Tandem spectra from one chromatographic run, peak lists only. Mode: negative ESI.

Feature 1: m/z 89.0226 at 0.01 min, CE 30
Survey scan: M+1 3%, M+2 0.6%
|Product m/z|rel_int|
|:-:|:-:|
|59.0119|1|
|60.9913|23|
|71.0119|3|
|87.0070|2|
|89.0225|100|

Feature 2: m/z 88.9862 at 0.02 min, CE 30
|Product m/z|rel_int|
|:-:|:-:|
|59.0121|3|
|60.9914|100|
|71.0121|9|
|87.0068|3|
|88.9862|80|

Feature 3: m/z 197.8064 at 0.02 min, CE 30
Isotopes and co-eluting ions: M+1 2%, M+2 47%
|Product m/z|rel_int|
|:-:|:-:|
|103.9183|3|
|141.9110|3|
|160.8403|32|
|162.8374|87|
|197.8064|100|

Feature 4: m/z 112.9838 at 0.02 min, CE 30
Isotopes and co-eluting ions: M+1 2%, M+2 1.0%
|Product m/z|rel_int|
|:-:|:-:|
|68.9939|100|
|69.0326|16|
|85.0275|6|
|112.9838|4|

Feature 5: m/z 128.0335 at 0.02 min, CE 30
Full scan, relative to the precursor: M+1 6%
|Product m/z|rel_int|
|:-:|:-:|
|57.0329|1|
|82.0281|1|
|85.0276|12|
|101.0227|5|
|128.0334|100|

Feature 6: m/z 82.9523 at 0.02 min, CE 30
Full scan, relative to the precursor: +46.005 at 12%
|Product m/z|rel_int|
|:-:|:-:|
|66.9574|4|
|82.9523|100|

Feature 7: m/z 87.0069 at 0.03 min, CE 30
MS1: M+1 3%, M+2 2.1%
|Product m/z|rel_int|
|:-:|:-:|
|59.0120|3|
|59.7094|2|
|63.2603|2|
|69.1260|3|
|69.1294|4|
|85.3926|1|
|87.0069|100|

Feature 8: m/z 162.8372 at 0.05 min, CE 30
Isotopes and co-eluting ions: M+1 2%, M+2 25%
|Product m/z|rel_int|
|:-:|:-:|
|59.0120|1|
|61.9866|21|
|85.0275|1|
|87.9234|3|
|89.9237|4|
|93.0327|3|
|101.0223|1|
|103.9186|4|
|118.9410|3|
|119.0483|7|
|119.9370|1|
|120.0432|4|
|121.0386|1|
|123.9445|1|
|125.8712|3|
|127.8682|8|
|136.0385|5|
|145.8608|1|
|157.8614|3|
|159.8583|3|
|162.8374|100|

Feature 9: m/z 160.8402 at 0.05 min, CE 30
|Product m/z|rel_int|
|:-:|:-:|
|57.0328|1|
|59.0121|19|
|71.0120|9|
|72.9912|2|
|73.0277|20|
|81.0326|3|
|83.0119|4|
|85.0276|17|
|87.0068|3|
|89.0225|6|
|99.0431|3|
|103.9182|4|
|104.9260|3|
|113.0223|3|
|115.9190|5|
|118.0280|3|
|125.8713|8|
|131.0332|14|
|134.0454|2|
|143.8634|11|
|157.8614|3|
|160.8403|100|

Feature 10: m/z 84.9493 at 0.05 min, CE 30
|Product m/z|rel_int|
|:-:|:-:|
|68.9544|4|
|69.0271|1|
|84.9493|100|

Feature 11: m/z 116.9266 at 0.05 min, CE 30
|Product m/z|rel_int|
|:-:|:-:|
|73.0277|41|
|74.0229|2|
|99.0069|4|
|99.9239|13|
|100.9238|2|
|116.9267|100|

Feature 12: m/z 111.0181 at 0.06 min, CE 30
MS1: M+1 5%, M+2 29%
|Product m/z|rel_int|
|:-:|:-:|
|67.0172|2|
|67.0284|1|
|68.0122|1|
|70.0279|1|
|71.0248|1|
|83.0120|1|
|103.9512|1|
|111.0181|100|

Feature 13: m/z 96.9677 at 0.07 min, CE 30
|Product m/z|rel_int|
|:-:|:-:|
|78.9572|100|
|96.9675|17|

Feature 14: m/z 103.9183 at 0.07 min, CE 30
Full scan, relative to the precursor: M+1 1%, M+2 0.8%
|Product m/z|rel_int|
|:-:|:-:|
|59.0121|3|
|72.9914|8|
|75.0069|7|
|87.9235|3|
|103.9183|100|

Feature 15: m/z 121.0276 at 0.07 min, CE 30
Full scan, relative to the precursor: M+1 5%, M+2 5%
|Product m/z|rel_int|
|:-:|:-:|
|66.0331|1|
|94.0280|22|
|108.0197|1|
|121.0276|100|

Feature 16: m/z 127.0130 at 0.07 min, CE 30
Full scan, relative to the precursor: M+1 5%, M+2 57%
|Product m/z|rel_int|
|:-:|:-:|
|71.0239|4|
|82.0279|18|
|83.0483|6|
|84.0436|13|
|112.8400|3|
|127.0130|100|

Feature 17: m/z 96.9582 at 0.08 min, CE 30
|Product m/z|rel_int|
|:-:|:-:|
|78.9572|100|
|96.9582|75|

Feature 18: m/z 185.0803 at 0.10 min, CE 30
|Product m/z|rel_int|
|:-:|:-:|
|59.0119|3|
|61.9866|25|
|78.9571|5|
|99.9239|10|
|115.9188|5|
|116.9266|4|
|122.8924|25|
|125.0953|58|
|125.8713|12|
|126.0987|4|
|141.8663|100|
|143.8970|4|
|143.9242|4|
|157.8616|10|
|159.8770|68|
|169.0853|3|

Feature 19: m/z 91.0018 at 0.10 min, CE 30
|Product m/z|rel_int|
|:-:|:-:|
|51.0374|62|
|60.9911|67|
|62.9957|92|
|65.0126|100|
|72.0536|69|

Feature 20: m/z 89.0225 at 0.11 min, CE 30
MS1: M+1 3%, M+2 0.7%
|Product m/z|rel_int|
|:-:|:-:|
|59.0119|1|
|60.9914|28|
|71.0120|3|
|87.0069|1|
|89.0226|100|

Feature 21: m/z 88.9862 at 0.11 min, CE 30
|Product m/z|rel_int|
|:-:|:-:|
|60.9913|100|
|71.0120|13|
|87.0071|6|
|88.9861|60|

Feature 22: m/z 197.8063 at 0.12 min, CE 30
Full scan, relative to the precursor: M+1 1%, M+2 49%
|Product m/z|rel_int|
|:-:|:-:|
|61.9866|9|
|103.9184|13|
|122.8923|3|
|123.9002|4|
|141.9107|11|
|153.8981|10|
|160.8403|31|
|162.8374|86|
|197.8064|100|

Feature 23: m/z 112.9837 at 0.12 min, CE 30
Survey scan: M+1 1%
|Product m/z|rel_int|
|:-:|:-:|
|68.9939|100|
|69.0328|19|
|85.0277|12|
|112.9837|4|

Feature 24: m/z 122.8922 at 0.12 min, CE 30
|Product m/z|rel_int|
|:-:|:-:|
|67.0283|4|
|87.9235|29|
|94.0279|18|
|95.0119|100|
|96.0155|3|
|96.0435|10|
|105.9339|12|
|122.8923|75|

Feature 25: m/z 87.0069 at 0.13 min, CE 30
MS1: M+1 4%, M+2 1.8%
|Product m/z|rel_int|
|:-:|:-:|
|51.9137|2|
|59.0120|4|
|87.0069|100|

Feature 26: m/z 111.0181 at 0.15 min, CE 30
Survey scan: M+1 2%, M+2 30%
|Product m/z|rel_int|
|:-:|:-:|
|53.0460|1|
|67.0283|2|
|68.0121|1|
|74.9146|1|
|83.0119|1|
|83.0233|1|
|111.0181|100|

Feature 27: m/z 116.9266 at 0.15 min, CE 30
|Product m/z|rel_int|
|:-:|:-:|
|59.0119|1|
|71.0483|1|
|72.0072|1|
|73.0277|37|
|74.0228|1|
|74.0309|1|
|99.0069|4|
|99.9239|13|
|100.9241|2|
|116.9266|100|

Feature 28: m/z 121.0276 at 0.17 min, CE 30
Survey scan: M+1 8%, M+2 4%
|Product m/z|rel_int|
|:-:|:-:|
|66.0330|1|
|94.0279|22|
|108.0199|1|
|121.0276|100|

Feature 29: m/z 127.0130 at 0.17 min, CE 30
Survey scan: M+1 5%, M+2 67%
|Product m/z|rel_int|
|:-:|:-:|
|59.0667|5|
|69.1032|10|
|82.0279|22|
|83.0482|7|
|84.0435|18|
|127.0129|100|

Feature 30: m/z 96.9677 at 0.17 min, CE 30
|Product m/z|rel_int|
|:-:|:-:|
|78.9572|100|
|96.9675|19|

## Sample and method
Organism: Homo sapiens
Material: colorectal cancer cells
Time: 72 h pyruvate deprivation
Strain: RKO
Method: negative mode, HSS T3 reversed phase
Genotype: wild type (negative control shRNA)
Treatment: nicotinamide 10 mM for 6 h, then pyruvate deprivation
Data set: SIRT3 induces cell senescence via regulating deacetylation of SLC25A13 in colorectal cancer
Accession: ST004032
